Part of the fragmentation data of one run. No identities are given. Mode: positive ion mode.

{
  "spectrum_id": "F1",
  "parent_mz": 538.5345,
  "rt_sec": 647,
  "mzs": [123.078, 193.082, 203.031, 223.083, 237.096, 250.166, 252.265, 256.262, 264.267, 265.273, 282.281, 295.152, 367.162, 536.609],
  "intensities": [0.06, 0.06, 0.07, 0.06, 0.06, 0.07, 0.21, 0.09, 1.00, 0.31, 0.10, 0.09, 0.07, 0.08]
}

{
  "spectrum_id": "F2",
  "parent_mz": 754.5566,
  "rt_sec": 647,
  "mzs": [80.947, 146.981, 181.079, 184.071, 363.286, 369.189, 389.304, 549.475, 570.505, 571.472, 572.465, 695.458, 696.461, 751.526],
  "intensities": [0.05, 0.15, 0.04, 1.00, 0.06, 0.04, 0.04, 0.04, 0.05, 0.14, 0.05, 0.12, 0.07, 0.06]
}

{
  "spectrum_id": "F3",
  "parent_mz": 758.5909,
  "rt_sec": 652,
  "mzs": [86.094, 123.041, 146.981, 184.072, 185.076, 209.079, 362.138, 397.183, 572.469, 696.460, 755.533, 755.672, 756.556],
  "intensities": [0.04, 0.07, 0.05, 1.00, 0.13, 0.03, 0.03, 0.03, 0.03, 0.04, 0.03, 0.04, 0.03]
}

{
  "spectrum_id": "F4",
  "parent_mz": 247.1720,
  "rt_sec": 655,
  "mzs": [83.058, 107.059, 124.086, 125.094, 148.087, 165.112],
  "intensities": [0.11, 0.09, 1.00, 0.05, 0.05, 0.12]
}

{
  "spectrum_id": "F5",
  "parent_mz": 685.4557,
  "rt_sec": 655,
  "mzs": [137.057, 211.092, 265.099, 483.254, 683.393, 683.538, 683.580],
  "intensities": [0.72, 0.92, 0.91, 0.92, 0.98, 0.76, 1.00]
}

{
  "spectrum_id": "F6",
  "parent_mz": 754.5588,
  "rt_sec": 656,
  "mzs": [86.097, 146.982, 184.072, 237.108, 261.177, 353.163, 363.284, 439.225, 549.493, 571.467, 572.483, 695.470, 696.458, 751.475],
  "intensities": [0.05, 0.06, 1.00, 0.08, 0.05, 0.04, 0.05, 0.08, 0.10, 0.13, 0.06, 0.16, 0.05, 0.06]
}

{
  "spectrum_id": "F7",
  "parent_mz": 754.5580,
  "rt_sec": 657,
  "mzs": [86.098, 125.000, 146.981, 184.072, 185.076, 226.952, 237.107, 395.206, 397.222, 550.509, 571.465, 695.464, 696.456, 752.462],
  "intensities": [0.03, 0.04, 0.06, 1.00, 0.03, 0.03, 0.05, 0.04, 0.04, 0.04, 0.10, 0.10, 0.05, 0.04]
}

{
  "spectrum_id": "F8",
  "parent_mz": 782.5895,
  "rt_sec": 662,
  "mzs": [146.979, 166.923, 184.073, 185.077, 575.527, 576.510, 597.493, 598.492, 639.493, 721.482, 722.476, 779.618, 780.557],
  "intensities": [0.07, 0.02, 1.00, 0.07, 0.02, 0.02, 0.08, 0.04, 0.03, 0.07, 0.05, 0.04, 0.16]
}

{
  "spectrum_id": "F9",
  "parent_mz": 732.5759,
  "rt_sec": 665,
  "mzs": [81.033, 184.072, 185.076, 243.854, 315.192, 371.166, 392.043, 516.300, 699.332],
  "intensities": [0.05, 1.00, 0.06, 0.05, 0.06, 0.07, 0.05, 0.10, 0.05]
}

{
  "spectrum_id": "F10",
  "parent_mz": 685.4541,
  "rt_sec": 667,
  "mzs": [90.974, 123.041, 251.083, 302.011, 351.172, 683.429, 683.643],
  "intensities": [0.81, 0.76, 1.00, 0.59, 0.69, 0.92, 0.66]
}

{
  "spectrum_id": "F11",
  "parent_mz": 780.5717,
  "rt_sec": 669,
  "mzs": [146.979, 184.073, 185.076, 295.073, 323.157, 347.180, 576.511, 597.480, 598.488, 599.486, 721.413, 721.479, 722.484, 723.491],
  "intensities": [0.12, 1.00, 0.02, 0.02, 0.02, 0.03, 0.04, 0.14, 0.09, 0.05, 0.03, 0.18, 0.04, 0.03]
}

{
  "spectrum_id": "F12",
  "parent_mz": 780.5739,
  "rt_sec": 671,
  "mzs": [86.096, 146.982, 184.073, 185.075, 457.213, 467.246, 575.500, 576.504, 597.480, 598.495, 721.480, 722.474, 723.480, 778.394],
  "intensities": [0.04, 0.15, 1.00, 0.03, 0.03, 0.02, 0.07, 0.04, 0.14, 0.06, 0.19, 0.11, 0.05, 0.02]
}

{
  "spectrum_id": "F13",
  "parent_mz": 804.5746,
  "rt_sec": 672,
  "mzs": [86.098, 146.983, 184.072, 185.073, 441.216, 599.508, 600.485, 621.483, 622.487, 623.493, 626.584, 745.474, 746.481, 747.490],
  "intensities": [0.07, 0.10, 1.00, 0.06, 0.03, 0.03, 0.03, 0.17, 0.07, 0.04, 0.02, 0.10, 0.07, 0.06]
}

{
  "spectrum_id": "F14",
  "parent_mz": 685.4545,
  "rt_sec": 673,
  "mzs": [683.588],
  "intensities": [1.00]
}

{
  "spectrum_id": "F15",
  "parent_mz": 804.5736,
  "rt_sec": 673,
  "mzs": [86.096, 123.046, 146.980, 184.073, 185.075, 205.043, 329.158, 599.503, 621.483, 622.495, 623.496, 745.475, 746.478, 747.492],
  "intensities": [0.07, 0.04, 0.13, 1.00, 0.06, 0.04, 0.05, 0.08, 0.21, 0.14, 0.04, 0.17, 0.09, 0.04]
}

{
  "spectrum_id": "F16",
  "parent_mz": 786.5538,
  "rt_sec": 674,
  "mzs": [122.096, 124.086, 184.072, 185.076, 186.077, 551.324, 607.387, 608.390, 609.403, 663.455, 664.455, 665.479, 743.461, 782.570],
  "intensities": [0.20, 0.80, 1.00, 0.14, 0.08, 0.23, 0.23, 0.09, 0.06, 0.36, 0.11, 0.05, 0.05, 0.11]
}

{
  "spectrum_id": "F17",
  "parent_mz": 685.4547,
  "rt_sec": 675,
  "mzs": [685.436],
  "intensities": [1.00]
}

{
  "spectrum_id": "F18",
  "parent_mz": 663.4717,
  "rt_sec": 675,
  "mzs": [351.143, 383.134, 439.198, 440.207, 495.264, 496.267, 497.263, 497.292, 551.330, 552.331, 553.319, 607.390, 608.393, 609.389],
  "intensities": [0.03, 0.06, 0.17, 0.07, 1.00, 0.21, 0.03, 0.03, 0.72, 0.27, 0.03, 0.33, 0.21, 0.05]
}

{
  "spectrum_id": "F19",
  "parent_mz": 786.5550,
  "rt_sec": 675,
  "mzs": [122.094, 124.086, 125.089, 184.072, 185.074, 495.269, 551.330, 552.331, 607.390, 608.388, 663.455, 664.455, 782.565, 783.560],
  "intensities": [0.29, 1.00, 0.09, 0.60, 0.06, 0.06, 0.11, 0.07, 0.25, 0.13, 0.25, 0.11, 0.06, 0.07]
}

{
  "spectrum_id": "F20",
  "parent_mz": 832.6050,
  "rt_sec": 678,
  "mzs": [86.095, 146.981, 173.076, 184.073, 627.531, 647.502, 649.516, 650.516, 771.494, 772.514, 773.512, 774.516, 775.519, 830.569],
  "intensities": [0.14, 0.62, 0.32, 0.22, 0.15, 0.31, 1.00, 0.30, 0.41, 0.14, 0.82, 0.47, 0.21, 0.32]
}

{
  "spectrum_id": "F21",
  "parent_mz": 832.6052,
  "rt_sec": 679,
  "mzs": [146.983, 173.077, 184.072, 627.536, 647.508, 649.512, 650.522, 665.517, 771.492, 772.502, 773.511, 774.513, 775.512, 830.571],
  "intensities": [0.73, 0.15, 0.39, 0.11, 0.22, 0.90, 0.26, 0.10, 0.35, 0.27, 1.00, 0.36, 0.11, 0.43]
}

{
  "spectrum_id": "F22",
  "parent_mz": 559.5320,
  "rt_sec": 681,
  "mzs": [121.063, 132.987, 139.068, 158.964, 202.090, 334.203, 557.502],
  "intensities": [1.00, 0.74, 0.69, 0.80, 0.67, 0.75, 0.95]
}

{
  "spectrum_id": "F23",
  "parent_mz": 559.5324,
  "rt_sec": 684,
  "mzs": [90.977, 123.040, 158.964, 175.041, 229.107, 251.123, 503.220, 519.262, 557.479],
  "intensities": [1.00, 0.55, 0.37, 0.33, 0.32, 0.32, 0.43, 0.40, 0.36]
}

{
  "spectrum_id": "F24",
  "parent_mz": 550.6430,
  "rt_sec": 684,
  "mzs": [64.978, 90.977, 123.041, 158.961, 265.100, 277.116, 325.067, 379.168, 379.216, 435.210, 528.716, 547.344, 548.363, 548.504],
  "intensities": [0.39, 0.39, 1.00, 0.30, 0.32, 0.38, 0.30, 0.37, 0.29, 0.32, 0.41, 0.67, 0.49, 0.29]
}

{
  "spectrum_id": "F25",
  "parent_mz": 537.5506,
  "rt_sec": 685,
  "mzs": [123.038, 195.099, 223.093, 237.107, 251.129, 256.269, 281.293, 282.279, 283.282, 299.303, 300.315, 311.147, 351.171, 463.221],
  "intensities": [0.07, 0.04, 0.05, 0.06, 0.03, 0.06, 0.21, 1.00, 0.24, 0.33, 0.05, 0.06, 0.05, 0.04]
}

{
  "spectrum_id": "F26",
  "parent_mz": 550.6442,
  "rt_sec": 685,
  "mzs": [123.038, 179.069, 179.103, 274.114, 274.154, 277.144, 431.266, 548.617],
  "intensities": [0.60, 0.61, 1.00, 0.46, 0.48, 0.55, 0.50, 0.67]
}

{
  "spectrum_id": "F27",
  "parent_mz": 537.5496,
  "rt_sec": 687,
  "mzs": [123.038, 158.964, 237.113, 254.242, 281.296, 282.279, 283.284, 291.154, 299.307, 300.311, 311.149, 463.234, 535.282, 535.315],
  "intensities": [0.03, 0.03, 0.07, 0.04, 0.13, 1.00, 0.23, 0.03, 0.18, 0.05, 0.04, 0.03, 0.05, 0.04]
}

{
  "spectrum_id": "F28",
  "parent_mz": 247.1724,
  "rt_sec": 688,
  "mzs": [83.058, 107.060, 124.085, 125.085, 148.087, 165.107],
  "intensities": [0.18, 0.12, 1.00, 0.07, 0.24, 0.04]
}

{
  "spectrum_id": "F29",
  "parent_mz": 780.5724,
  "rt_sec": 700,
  "mzs": [86.097, 146.980, 184.073, 185.078, 575.499, 576.506, 577.509, 597.482, 598.490, 599.490, 644.598, 721.476, 722.481, 723.481],
  "intensities": [0.12, 0.67, 0.56, 0.07, 0.32, 0.13, 0.07, 0.94, 0.44, 0.07, 0.12, 1.00, 0.42, 0.07]
}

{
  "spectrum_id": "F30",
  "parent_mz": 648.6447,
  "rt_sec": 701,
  "mzs": [137.127, 237.109, 252.269, 264.268, 265.271, 282.280, 293.141, 351.180, 367.170, 630.626, 631.631, 645.507, 645.593],
  "intensities": [0.05, 0.08, 0.12, 1.00, 0.06, 0.10, 0.06, 0.05, 0.06, 0.09, 0.10, 0.07, 0.07]
}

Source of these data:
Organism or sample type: Homo sapiens
Mass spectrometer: maXis
Preparation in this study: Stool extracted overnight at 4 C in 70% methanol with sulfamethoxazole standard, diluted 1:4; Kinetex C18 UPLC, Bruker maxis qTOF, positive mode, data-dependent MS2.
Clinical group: inflammatory bowel disease
Material: blood serum
Study: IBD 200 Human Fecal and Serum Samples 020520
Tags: human, fecal, IBD
